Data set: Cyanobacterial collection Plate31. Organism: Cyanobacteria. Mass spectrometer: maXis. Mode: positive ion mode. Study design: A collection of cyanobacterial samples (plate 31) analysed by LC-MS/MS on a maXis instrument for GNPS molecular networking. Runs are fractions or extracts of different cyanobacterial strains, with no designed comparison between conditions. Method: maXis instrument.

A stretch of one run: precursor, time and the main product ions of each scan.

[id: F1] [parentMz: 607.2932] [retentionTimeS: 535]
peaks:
327.2274 1000
607.2912 389
328.2305 182
533.2572 132
535.2667 72
534.2565 61

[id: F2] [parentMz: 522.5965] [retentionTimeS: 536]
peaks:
522.5956 1000
504.5034 65
439.2972 62
519.3221 62
270.3109 58
216.1130 57
109.1067 56
451.2953 55
171.1267 53
285.1415 53
440.0982 51
519.8517 51
483.4569 50
149.1891 49

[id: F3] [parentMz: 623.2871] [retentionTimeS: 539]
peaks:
623.2871 1000
563.2640 500
564.2680 251
463.2164 88
621.2622 83
535.2458 78
595.2879 74
621.4312 70
535.2637 69
435.2175 68
565.2714 67
595.2695 59
462.2046 56
475.2091 50

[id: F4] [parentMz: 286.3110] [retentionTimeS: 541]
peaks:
286.3107 1000
268.2947 129
248.2418 128
284.2953 126
143.1069 94
177.1670 92
245.8613 91
284.3364 89
257.9459 82
225.0211 79
72.9523 77
143.1474 77
266.2586 77
267.1644 77

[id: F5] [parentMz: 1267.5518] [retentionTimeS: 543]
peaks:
645.2670 1000
646.2746 661
647.2673 139
648.2954 63
650.4874 61
649.4527 59
645.5005 50
358.7704 41
647.4084 41

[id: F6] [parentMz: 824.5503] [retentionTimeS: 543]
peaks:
824.5483 1000
753.4579 131
198.1073 126
438.3380 117
423.3553 108
153.0522 103
242.1464 103
289.2261 103
388.1764 103
455.3760 103
745.2260 103
761.3171 103
220.0956 101
542.3104 101

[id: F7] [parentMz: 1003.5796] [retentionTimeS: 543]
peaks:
645.2658 1000
646.2713 463
647.2748 113
648.2972 76
1001.5383 54
635.3477 53
456.2853 50
501.7968 48
589.5995 48
644.0013 48
648.1343 47
537.3810 45
423.3553 45
643.2560 45

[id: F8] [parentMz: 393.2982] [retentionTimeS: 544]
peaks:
393.2971 1000
327.2289 158
313.1674 144
175.1518 128
215.0145 116
181.0587 102
122.9687 100
255.1824 100
314.1717 100
111.1172 96
339.7770 96
169.0270 92
130.0303 90
145.0253 88

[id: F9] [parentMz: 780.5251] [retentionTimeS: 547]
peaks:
780.5237 1000
777.5772 83
207.0980 79
458.9417 74
466.5451 68
365.2682 66
530.7485 66
432.2215 65
201.1214 62
311.1215 62
575.0665 62
279.1044 60
423.3427 60
543.3024 60

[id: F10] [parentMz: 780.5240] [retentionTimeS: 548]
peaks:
780.5225 1000
778.5284 75
401.3042 62
110.0645 59
381.2635 56
415.2743 56
552.3074 56
313.1755 52
379.3927 52
200.1745 51
326.1628 50
669.4665 49
281.1301 48
286.1208 48

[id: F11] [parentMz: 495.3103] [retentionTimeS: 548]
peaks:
495.3115 1000
493.3598 378
230.1466 365
455.1248 351
429.2276 338
244.1484 331
150.0852 317
493.5923 304
177.1223 290
206.0772 290
216.9245 290
187.0418 284
260.0748 284
493.5337 284

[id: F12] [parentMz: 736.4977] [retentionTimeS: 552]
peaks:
736.4944 1000
327.2310 38
673.4235 33
734.4352 30
734.5243 26
685.3094 25
239.1512 24
261.0651 24
584.3571 23
733.5303 23
177.0821 23
149.0967 22
703.2942 22
375.2204 22

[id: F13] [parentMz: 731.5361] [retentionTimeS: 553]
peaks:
731.5386 1000
200.1642 650
646.2672 419
729.4413 344
520.2683 328
201.1677 323
243.1380 323
714.5120 312
353.2347 296
414.2436 290
63.9945 285
125.0406 285
346.8007 285
426.1108 285

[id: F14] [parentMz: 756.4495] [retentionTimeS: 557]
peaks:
756.4480 1000
444.2583 109
205.1162 105
627.4050 96
608.3618 82
594.3561 76
626.4017 76
133.1007 73
254.1850 67
446.2512 65
712.9367 65
753.5183 65
429.7924 63
479.2652 63

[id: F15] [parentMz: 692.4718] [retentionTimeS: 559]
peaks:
692.4718 1000
407.2619 88
391.2209 86
680.0684 85
173.1371 75
199.9771 75
149.0577 72
681.9797 71
191.0971 69
385.2564 69
563.2958 69
580.2946 69
273.1055 68
449.2762 68

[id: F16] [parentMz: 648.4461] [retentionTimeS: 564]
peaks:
648.4421 1000
646.2734 136
645.2667 112
223.1291 105
645.4880 70
491.2202 68
562.2331 54
85.0705 53
447.8975 53
583.4435 52
129.0696 50
158.9580 49
645.3830 49
307.2437 47

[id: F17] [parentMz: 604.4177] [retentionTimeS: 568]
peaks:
604.4193 1000
602.4785 100
537.1348 96
601.1505 83
331.2700 82
543.7927 79
231.1813 76
151.9568 74
601.5311 74
251.1397 72
321.2443 72
587.8207 72
284.1695 70
491.3110 70

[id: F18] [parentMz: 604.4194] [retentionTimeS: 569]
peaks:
604.4199 1000
155.0824 33
241.1297 27
361.2441 24
462.1344 21
209.1376 21
193.1323 20
602.3939 19
238.1428 18
263.1320 18
342.7416 17
389.2808 17
530.1920 17
86.1187 17

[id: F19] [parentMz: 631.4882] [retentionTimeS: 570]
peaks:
631.4932 1000
561.6043 137
163.0957 128
431.2064 128
629.4006 128
629.5635 122
413.2867 117
330.7809 115
382.3109 113
171.9642 111
437.7110 111
249.1122 108
382.9065 104
430.9130 104

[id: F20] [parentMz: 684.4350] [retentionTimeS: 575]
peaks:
684.4310 1000
537.3675 475
424.2814 263
681.4727 174
681.4318 124
491.3649 119
539.3725 117
682.6179 113
682.4716 109
538.3679 106
214.0994 98
344.2309 96
409.0524 96
239.0534 95

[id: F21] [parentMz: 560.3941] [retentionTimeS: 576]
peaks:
560.3911 1000
241.1295 36
224.1365 34
448.2634 29
267.1789 28
558.4875 26
241.1845 23
310.2039 23
382.0801 21
557.5349 21
227.1012 20
524.2449 20
146.1180 19
208.1387 19

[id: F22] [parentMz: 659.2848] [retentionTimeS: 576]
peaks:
659.2827 1000
599.2635 98
627.2570 82
600.2679 76
641.2723 61
120.0812 45
521.1998 44
628.2513 42
537.2253 39
583.2675 38
540.2188 36
609.2483 35
549.2807 34
483.2180 34

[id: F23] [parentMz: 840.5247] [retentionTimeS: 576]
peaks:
840.5264 1000
625.3940 174
216.1432 110
837.4544 97
651.4097 93
466.5607 81
641.1465 81
211.0726 72
237.2291 72
702.8564 69
318.2252 68
774.8818 68
830.4354 68
385.1674 66

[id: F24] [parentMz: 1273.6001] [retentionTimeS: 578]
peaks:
637.3022 1000
638.3040 339
619.2912 178
639.3061 91
620.2925 55

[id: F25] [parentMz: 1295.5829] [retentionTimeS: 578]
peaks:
659.2824 1000
660.2856 368
1295.5825 118
661.2872 83
637.3002 53

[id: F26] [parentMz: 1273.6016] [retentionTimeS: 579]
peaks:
637.3022 1000
638.3028 543
639.3107 175
619.2908 155
659.2747 151
559.2676 82
620.2907 72
560.2684 49
743.3266 46

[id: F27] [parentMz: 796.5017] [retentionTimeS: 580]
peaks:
796.4996 1000
607.3814 182
581.3666 164
218.1445 109
582.3606 97
217.1402 60
794.5057 56
216.1439 49
608.3796 41
793.6578 40
597.5037 40
638.0462 38
469.3789 38
572.2123 37

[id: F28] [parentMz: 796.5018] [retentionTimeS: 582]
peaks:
796.4988 1000
607.3827 208
581.3647 139
582.3686 119
216.1396 80
217.1435 50
218.1364 50
792.4780 39
184.0728 34
388.8270 34
583.3770 33
90.9796 31
315.1819 30
596.3106 29

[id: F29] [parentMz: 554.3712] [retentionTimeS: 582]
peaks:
554.3691 1000
329.2367 314
273.1822 307
161.0879 224
219.1043 224
298.1546 208
304.2162 197
551.8862 197
316.1674 193
141.0169 189
107.0780 178
551.3845 178
321.2385 170
552.3742 170

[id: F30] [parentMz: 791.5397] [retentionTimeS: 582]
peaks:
216.1401 1000
791.5424 221
217.1458 181
789.3708 160
607.3874 138
158.9655 119
300.1028 117
298.0515 111
325.1635 111
218.1443 109
367.3552 109
173.0977 106
259.1296 104
194.1075 102

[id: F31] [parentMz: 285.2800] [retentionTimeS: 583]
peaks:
285.2797 1000
95.0875 90
190.9925 87
187.1721 84
187.1939 82
115.0770 81
145.1234 81
153.1777 81
181.1629 81
116.0719 79
140.1180 79
191.1769 79
199.1954 77
201.1884 76

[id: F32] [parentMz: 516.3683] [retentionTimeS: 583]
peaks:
516.3644 1000
263.1240 117
404.2454 100
514.3209 96
133.0247 79
197.1251 76
461.3408 73
382.6751 68
490.6950 68
287.1263 67
213.1450 65
191.1879 64
262.0696 63
392.2805 63

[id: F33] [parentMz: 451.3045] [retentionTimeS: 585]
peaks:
451.3025 1000
223.0889 68
341.2237 40
133.1006 39
449.3367 38
145.1067 34
143.0097 33
449.5086 32
283.1490 30
434.3760 30
157.0994 30
390.3911 30
207.1383 28
216.1949 28

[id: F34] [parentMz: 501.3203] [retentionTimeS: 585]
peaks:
501.3193 1000
499.3405 132
499.4044 111
168.9803 82
133.1130 75
352.1888 73
491.0349 73
226.9431 69
315.1541 68
430.3834 66
229.1179 65
492.7917 65
498.5059 65
273.1781 63

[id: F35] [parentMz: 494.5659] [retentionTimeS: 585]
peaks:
494.5612 1000
492.3713 143
171.0642 116
347.2722 94
148.0294 92
338.8419 88
200.0448 84
303.0688 83
330.2439 83
252.8729 81
351.9162 79
392.2494 79
261.2070 77
347.2425 77

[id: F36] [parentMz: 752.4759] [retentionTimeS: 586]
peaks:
752.4713 1000
537.3375 230
563.3566 170
564.3610 92
538.3405 89
216.1439 47
750.5078 36
217.1446 35
565.3687 23
279.1742 22
566.3604 20
539.3387 19
749.5703 19
521.4451 16

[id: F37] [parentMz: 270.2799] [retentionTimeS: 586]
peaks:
270.2810 1000
135.1681 103
200.1657 91
193.0997 84
204.2437 84
229.2212 84
147.1153 72
97.1028 70
176.0799 67
209.1249 67
128.9905 63

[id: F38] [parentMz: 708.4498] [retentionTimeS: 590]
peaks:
708.4468 1000
519.3293 189
494.3173 112
493.3111 92
521.3329 52
643.4421 40
413.2819 39
226.9510 37
216.1387 36
705.4747 35
435.1765 33
121.1172 31
299.2072 30
337.2133 30

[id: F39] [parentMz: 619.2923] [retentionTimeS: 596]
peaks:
619.2922 1000
591.2676 186
559.2695 185
560.2764 151
487.2524 119
488.2589 92
587.2624 63
472.2490 60
617.4393 60
518.2475 57
531.2396 56
616.4463 56
473.2279 54
474.2352 54

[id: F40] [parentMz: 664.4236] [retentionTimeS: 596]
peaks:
664.4227 1000
475.2994 381
449.2928 304
580.3111 183
476.3114 148
662.4507 139
660.2992 123
661.4551 121
479.2455 114
137.0934 107
117.0629 103
257.2533 100
450.2811 100
464.3521 100

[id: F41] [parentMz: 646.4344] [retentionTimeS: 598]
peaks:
643.2908 1000
644.2930 828
559.2670 313
473.2242 106
643.4848 90
644.5023 85
531.2426 82
575.4272 80
541.2339 70
517.2410 67
643.4360 67
573.2831 66
644.4279 61
587.2599 59

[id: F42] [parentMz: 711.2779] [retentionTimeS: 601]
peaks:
643.2908 1000
644.2911 463
665.2743 263
645.2964 136
709.4544 107
708.4454 103
666.2690 90
633.2614 78
514.1323 72
684.3061 69
520.3190 63
588.4263 59
474.3677 55
633.9854 55

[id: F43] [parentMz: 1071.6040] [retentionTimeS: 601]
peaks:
643.2875 1000
644.2924 450
451.3060 115
621.3242 114
645.3011 111
622.3453 92
455.3484 86
864.2491 86
456.3750 83
699.2032 83
622.3063 80
329.2598 78
666.2587 78
416.2928 75

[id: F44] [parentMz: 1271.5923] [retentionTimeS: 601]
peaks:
621.3076 1000
622.3090 532
643.2927 253
644.2919 221
623.3112 215
645.2947 198
651.3107 167
620.2996 117
646.3078 116
649.4656 73
647.4529 65
650.4661 59
711.2906 52
1267.6045 52

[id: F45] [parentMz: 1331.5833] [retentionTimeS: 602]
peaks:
643.2914 1000
644.2907 476
665.2720 344
711.2761 342
666.2849 186
621.3035 160
712.2785 130
713.2701 121
645.3005 118
1331.5840 113
715.5297 103
1264.5941 80
1285.5399 69
623.3150 56

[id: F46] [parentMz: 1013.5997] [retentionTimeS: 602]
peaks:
643.2920 1000
644.2898 383
645.2976 134
621.3031 49

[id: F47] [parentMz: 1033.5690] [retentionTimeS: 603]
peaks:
643.2898 1000
644.2911 385
645.2964 103

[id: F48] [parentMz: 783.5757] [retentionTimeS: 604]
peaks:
393.2972 1000
413.2655 579
394.3037 294
414.2680 135
395.3141 112
301.1440 83
396.3097 48
189.0169 40

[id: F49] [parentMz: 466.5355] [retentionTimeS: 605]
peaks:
466.5345 1000
242.2785 87
463.3296 51
221.0831 37
225.0663 35
258.2852 35
313.3762 34
373.1464 32
189.0423 31
189.1326 31
250.7981 31
430.4448 31
119.0869 30
167.0354 30

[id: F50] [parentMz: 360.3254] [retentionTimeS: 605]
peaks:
360.3235 1000
226.9552 139
205.1325 118
225.1110 92
217.9809 87
139.0437 80
355.7238 76
237.1800 75
328.2220 75
187.1534 71
277.2228 71
105.0756 69
358.2469 69
166.0594 68

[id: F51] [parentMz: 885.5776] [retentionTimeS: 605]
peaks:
495.2997 1000
413.2679 562
496.3029 272
494.5621 173
497.3091 150
885.5726 115
495.5779 103
411.4771 94
567.2881 89
414.2720 83
301.1396 75
609.2596 68
494.2593 63
567.3284 63

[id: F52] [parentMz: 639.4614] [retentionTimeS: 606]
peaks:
639.4604 1000
637.2988 496
637.4464 473
559.2665 345
361.2354 332
362.2321 223
636.4713 204
619.2903 181
560.2729 179
503.2309 149
620.2859 141
636.8642 141
539.2281 130
357.1548 118

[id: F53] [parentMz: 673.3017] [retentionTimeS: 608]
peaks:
673.3016 1000
527.2062 373
528.2048 280
670.5065 219
542.2324 214
641.2748 174
643.2830 169
509.1876 162
642.2748 159
603.4229 116
671.4151 114
146.0960 98
132.8595 95
219.1074 95

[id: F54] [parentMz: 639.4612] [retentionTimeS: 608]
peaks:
639.4616 1000
637.3041 814
559.2716 551
637.4490 511
361.2292 260
499.2155 214
578.2972 201
219.0485 192
97.0793 189
249.1300 183
308.1761 177
635.4283 177
511.9946 173
344.2263 167

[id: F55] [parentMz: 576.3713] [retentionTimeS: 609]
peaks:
576.3695 1000
361.2343 382
387.2504 237
573.4128 129
362.2402 113
388.2494 66
574.4101 62
276.1268 41
516.3635 39
249.1119 37
216.1450 36
225.1137 30
565.8073 29
363.2458 28

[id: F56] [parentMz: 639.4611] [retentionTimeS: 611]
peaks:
639.4557 1000
361.2308 147
539.2410 133
469.1965 102
362.2391 95
637.2975 80
637.4531 68
583.2620 65
130.1617 65
527.2058 63
399.1053 59
538.7973 46
542.2403 46
611.2694 45

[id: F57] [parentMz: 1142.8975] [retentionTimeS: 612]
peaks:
621.3071 1000
622.3079 500
643.2874 408
644.2812 271
590.4362 141
623.3166 126
572.3942 119
645.2938 88
575.4065 79
523.6040 78
360.8876 69
640.4544 64
315.9631 63
333.1470 58

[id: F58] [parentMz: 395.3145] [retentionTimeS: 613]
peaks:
395.3169 1000
393.3011 243
147.1131 178
243.2038 84
393.2100 84
135.1127 74
313.1700 72
255.2106 66
156.8451 65
392.3796 65
97.1010 63
187.0118 63
254.0676 63
269.7385 59

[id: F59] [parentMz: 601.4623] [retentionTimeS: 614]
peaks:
601.4668 1000
275.2009 237
599.4240 235
599.4711 217
184.8895 162
98.9493 123
535.4239 121
258.1951 119
146.1227 113
169.1072 113
563.4572 113
163.1143 107
345.2983 107
241.1781 105

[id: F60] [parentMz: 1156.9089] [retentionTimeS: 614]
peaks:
589.4448 1000
590.4447 338
643.2922 204
644.2840 103
532.3471 84
591.4542 76
622.3035 58
621.3142 51
532.3069 48
592.4272 45

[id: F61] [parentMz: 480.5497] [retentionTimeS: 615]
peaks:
480.5487 1000
200.9948 113
477.4113 105
121.0649 103
175.1518 101
270.3110 101
120.0161 99
404.9005 91
423.3393 89
236.8277 87
478.5382 87
125.0543 85
184.8873 83
279.0284 83

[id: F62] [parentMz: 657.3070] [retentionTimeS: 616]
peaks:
657.3042 1000
589.4431 204
590.4473 101
361.2340 46
653.3287 21
585.2778 20
469.1882 19
655.4825 19
539.2401 18
540.2441 17
591.4506 16
470.2052 15
483.2227 15
586.2815 14

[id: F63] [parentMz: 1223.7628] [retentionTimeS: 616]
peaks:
657.3043 1000
589.4407 442
658.3082 373
590.4507 195
659.3154 78
591.4551 58
660.3180 45

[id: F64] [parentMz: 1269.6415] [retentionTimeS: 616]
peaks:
635.3219 1000
636.3253 434
637.3301 112
634.3168 44

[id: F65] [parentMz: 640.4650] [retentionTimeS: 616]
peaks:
637.3275 1000
636.3216 342
563.2910 297
638.3281 263
564.3034 126
562.2870 116
565.3022 105
640.4662 56
461.2280 49
463.2428 47
462.2324 45
447.2107 41

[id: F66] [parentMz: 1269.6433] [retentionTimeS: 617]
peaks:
635.3204 1000
636.3236 437
637.3270 120
634.3074 41

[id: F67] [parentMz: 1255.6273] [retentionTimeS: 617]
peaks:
635.3221 1000
621.3040 774
636.3225 534
622.3083 368
637.3281 134
589.4469 112
623.3096 101
634.3090 41

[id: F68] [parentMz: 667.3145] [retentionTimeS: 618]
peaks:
667.3124 1000
593.2737 644
549.2822 242
503.2378 237
465.2243 221
594.2764 181
665.4659 146
608.3039 116
664.4689 114
635.2777 92
550.2877 91
480.2377 89
504.2491 77
607.2841 77

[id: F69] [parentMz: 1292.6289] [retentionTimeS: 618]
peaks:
657.3017 1000
658.3010 445
659.3096 175
589.4463 85
621.3047 84
635.3155 82
590.4403 74
726.3036 62
622.3156 59
673.2769 59
660.3277 57
661.2655 55
643.2764 53
412.4790 45

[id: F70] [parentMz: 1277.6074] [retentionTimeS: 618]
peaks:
657.3044 1000
643.2874 869
658.3057 483
644.2879 449
637.3228 293
635.3126 242
1277.6079 232
589.4371 230
645.2849 212
659.3197 194
636.3282 182
226.9534 125
638.3231 125
361.2417 101

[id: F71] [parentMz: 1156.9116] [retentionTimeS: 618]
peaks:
589.4408 1000
590.4415 435
635.3209 369
636.3207 240
657.3080 137
591.4391 73
637.3297 70
361.2287 63
658.3010 58
343.2183 52
643.2791 50
294.9361 48
1152.7032 47
638.3454 46

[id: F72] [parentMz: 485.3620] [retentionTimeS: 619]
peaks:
485.3580 1000
482.5556 21
149.1086 19
336.7819 18
339.7725 18
92.0613 17
275.1516 17
442.2000 17
475.2642 17
456.0805 16
219.0586 15
420.8235 15
278.6986 15
323.2212 15

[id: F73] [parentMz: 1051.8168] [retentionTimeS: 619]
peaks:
589.4400 1000
590.4496 372
485.3621 289
643.2858 128
591.4409 115
587.4099 91
658.3050 90
361.2286 80
657.3082 80
359.2110 79
362.2425 63
487.3576 59
444.1147 57
465.3146 53

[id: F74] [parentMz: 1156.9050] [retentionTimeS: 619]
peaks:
589.4410 1000
635.3230 516
636.3207 437
590.4506 325
591.4440 218
689.2784 197
657.3140 195
587.4175 165
1154.6616 158
644.2797 137
188.1153 129
658.3063 129
659.2784 122
629.4318 116

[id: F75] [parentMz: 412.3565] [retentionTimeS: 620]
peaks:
412.3542 1000
410.4751 101
377.7848 53
377.9589 52
242.8497 48
126.1313 45
95.1049 40
394.3724 40
107.0925 35
375.9616 35
201.0310 34
234.1853 34
277.1427 33
189.0145 32

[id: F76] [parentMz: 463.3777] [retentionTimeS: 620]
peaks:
463.3747 1000
139.0795 655
445.3633 441
461.3508 275
149.0650 266
167.0685 258
148.1188 245
171.1186 236
333.2777 223
165.0936 218
167.0994 218
168.9646 214
232.1431 214
164.1564 210

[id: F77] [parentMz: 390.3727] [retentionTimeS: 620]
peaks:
390.3724 1000
149.0225 307
130.1593 175
198.1904 130
156.1403 125
150.0263 108
255.2518 101
128.1468 94
51.9672 90
95.0863 90
235.0022 88
277.9218 88
226.2287 87
167.0556 83

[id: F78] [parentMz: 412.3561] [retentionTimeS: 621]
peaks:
412.3520 1000
410.2451 116
409.2170 83
294.0891 79
336.3837 79
378.7094 76
124.0810 70
369.1843 70
360.9593 67
364.4312 67
307.0028 66
372.3707 64
373.2066 63
200.1570 59

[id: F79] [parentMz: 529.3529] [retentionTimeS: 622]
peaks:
529.3572 1000
301.2086 157
407.8720 111
526.3083 107
175.1302 102
303.2413 100
462.9959 98
226.9493 96
95.0873 94
494.2806 90
526.8072 90
210.1072 88
387.1606 88
427.3192 88

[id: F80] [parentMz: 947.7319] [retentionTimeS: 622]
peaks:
485.3575 1000
486.3601 273
947.7296 181
945.5746 157
609.3228 140
487.3700 84
894.5514 82
489.4298 71
559.4707 69
643.2828 63
761.4507 62
161.9883 60
383.2856 60
400.0201 59

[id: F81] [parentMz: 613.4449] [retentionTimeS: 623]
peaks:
613.4437 1000
611.4637 240
386.2361 169
385.2261 126
610.3003 93
611.3204 90
174.1411 74
278.1105 66
96.0835 64
218.1388 61
569.2809 60
105.0711 59
261.0712 57
297.2236 57

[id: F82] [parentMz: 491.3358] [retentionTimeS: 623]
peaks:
491.3316 1000
488.3777 73
488.3324 62
451.3489 52
487.8896 43
423.3416 42
482.9611 42
445.3228 41
301.7561 40
484.2259 40
153.1379 39
270.3123 39
333.6878 39
430.3192 39

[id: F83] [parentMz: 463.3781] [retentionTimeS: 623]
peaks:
445.3698 1000
139.0713 687
446.3604 596
270.3099 566
435.2545 535
256.2189 515
391.0862 515
125.0649 505
214.2453 485
242.2864 475
183.0986 454
413.3766 454
277.1985 444
460.2754 444

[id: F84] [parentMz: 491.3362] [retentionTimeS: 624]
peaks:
491.3326 1000
237.1107 94
363.2509 36
488.3308 33
361.2130 32
239.8566 29
410.3601 29
343.2998 26
265.1683 26
323.2607 26
485.0021 26
163.1456 25
386.0652 25
462.6880 25

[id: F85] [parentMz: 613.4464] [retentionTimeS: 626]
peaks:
613.4424 1000
361.2378 674
611.4717 221
385.2376 219
199.1340 176
611.4142 139
611.3206 135
263.2183 117
137.0560 113
424.7900 113
566.9729 111
292.1615 107
319.2661 107
201.1612 104

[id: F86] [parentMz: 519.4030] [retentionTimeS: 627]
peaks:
519.4030 1000
270.3168 227
291.1968 141
226.9435 119
517.2595 104
409.8491 83
435.4927 83
99.9695 81
513.7169 77
474.4021 76
385.8157 74
403.2719 74
184.8949 73
344.8621 73

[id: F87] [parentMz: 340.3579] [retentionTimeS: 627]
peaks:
340.3572 1000
338.3403 241
273.1756 92
213.2001 84
205.0156 77
274.1495 75
206.8119 74
230.8988 72
306.3624 72
323.2398 72
283.0520 67
226.2411 65
240.1469 64
130.1166 62

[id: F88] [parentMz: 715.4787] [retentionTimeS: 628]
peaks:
715.4741 1000
630.4493 227
629.4343 202
713.4595 125
631.4683 82
644.3056 59
580.3672 58
375.1518 57
360.2384 56
654.0303 53
343.2267 52
482.3156 52
543.3527 52
713.5239 52

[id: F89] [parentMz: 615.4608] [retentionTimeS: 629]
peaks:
615.4590 1000
361.2344 276
613.4470 250
385.2272 73
362.2417 71
612.4376 67
298.2137 62
312.3060 60
547.4023 59
278.2011 57
317.2056 57
335.2286 57
179.0690 55
275.1555 55

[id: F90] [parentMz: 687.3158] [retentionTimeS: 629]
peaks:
687.3146 1000
527.2053 404
542.2167 248
643.2829 157
641.2676 146
600.2737 141
528.2000 140
685.5038 138
541.2174 129
642.2766 115
570.2486 110
616.4570 98
644.2935 91
685.4505 88

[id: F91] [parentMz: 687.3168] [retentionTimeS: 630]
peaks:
687.3161 1000
527.2071 210
643.2886 200
542.2291 169
642.2836 151
644.2957 80
541.2222 79
528.2151 78
641.2696 67
529.2083 64
509.1879 58
510.1999 54
543.2354 49
600.2647 49
